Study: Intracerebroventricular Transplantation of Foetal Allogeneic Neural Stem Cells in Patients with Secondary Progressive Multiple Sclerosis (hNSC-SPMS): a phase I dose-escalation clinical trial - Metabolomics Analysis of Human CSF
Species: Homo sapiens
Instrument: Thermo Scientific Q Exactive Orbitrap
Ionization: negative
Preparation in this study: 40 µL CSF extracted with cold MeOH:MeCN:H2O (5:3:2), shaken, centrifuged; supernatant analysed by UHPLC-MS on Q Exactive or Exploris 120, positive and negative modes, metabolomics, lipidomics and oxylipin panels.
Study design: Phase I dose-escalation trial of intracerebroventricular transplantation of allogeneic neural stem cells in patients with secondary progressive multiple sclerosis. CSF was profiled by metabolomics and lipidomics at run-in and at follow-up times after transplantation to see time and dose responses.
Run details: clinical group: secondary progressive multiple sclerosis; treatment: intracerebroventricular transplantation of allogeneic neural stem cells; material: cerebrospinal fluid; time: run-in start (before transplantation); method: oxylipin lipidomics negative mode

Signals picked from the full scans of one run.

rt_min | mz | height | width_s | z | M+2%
5.77 | 373.045 | 5.3e5 | 3 | 1 | 18
5.78 | 445.085 | 6.6e6 | 2 | 1 | 20
5.78 | 535.135 | 5.2e5 | 2 | 1 | 30
5.79 | 165.040 | 3.8e7 | 3 | 1 | 7
5.79 | 149.008 | 1.1e7 | 4 | 1 | 6
5.79 | 729.178 | 9.7e6 | 2 | 1 | 50
5.79 | 166.039 | 3.9e6 | 3 | 1 | 2
5.79 | 314.078 | 2.4e6 | 3 | - | -
5.79 | 387.097 | 2.3e6 | 3 | 1 | 17
5.79 | 315.075 | 1.6e6 | 3 | - | -
5.79 | 150.008 | 1.1e6 | 3 | 1 | 3
5.79 | 209.067 | 9.5e5 | 4 | 1 | -
5.79 | 135.047 | 6.1e5 | 6 | - | -
5.79 | 717.106 | 9.9e5 | 2 | 1 | 49
5.80 | 671.100 | 7.0e6 | 4 | 1 | 43
5.80 | 707.077 | 7.3e5 | 2 | 1 | 71
5.80 | 731.067 | 4.4e5 | 5 | 1 | 53
5.80 | 581.049 | 3.6e5 | 4 | 1 | 41
5.80 | 641.107 | 3.6e5 | 4 | - | -
5.80 | 669.120 | 4.3e5 | 3 | 1 | -
5.82 | 595.102 | 3.7e6 | 2 | 1 | 38
5.82 | 505.051 | 5.1e5 | 3 | 1 | 32
5.82 | 239.059 | 1.3e7 | 6 | - | -
5.82 | 240.058 | 1.6e6 | 6 | 1 | 7
5.82 | 241.056 | 1.3e6 | 6 | 1 | 4
5.83 | 223.028 | 1.5e7 | 6 | - | -
5.83 | 224.027 | 2.0e6 | 6 | 1 | 6
5.83 | 225.025 | 1.4e6 | 6 | - | -
5.84 | 535.098 | 1.9e6 | 2 | 1 | 31
5.85 | 685.116 | 4.6e5 | 2 | 1 | 40
5.85 | 519.104 | 3.3e5 | 2 | 1 | 28
5.86 | 744.140 | 5.3e6 | 5 | - | -
5.86 | 745.139 | 4.2e6 | 5 | - | -
5.86 | 747.137 | 8.9e5 | 5 | - | -
5.88 | 789.145 | 1.2e6 | 4 | 1 | 53
5.89 | 729.178 | 3.4e6 | 3 | 1 | 49
5.90 | 593.122 | 1.4e7 | 3 | 1 | 38
5.90 | 683.173 | 1.8e6 | 3 | 1 | 47
5.90 | 639.128 | 6.9e5 | 3 | 1 | 41
5.91 | 743.140 | 7.5e6 | 5 | - | -
5.91 | 746.138 | 1.9e6 | 5 | - | -
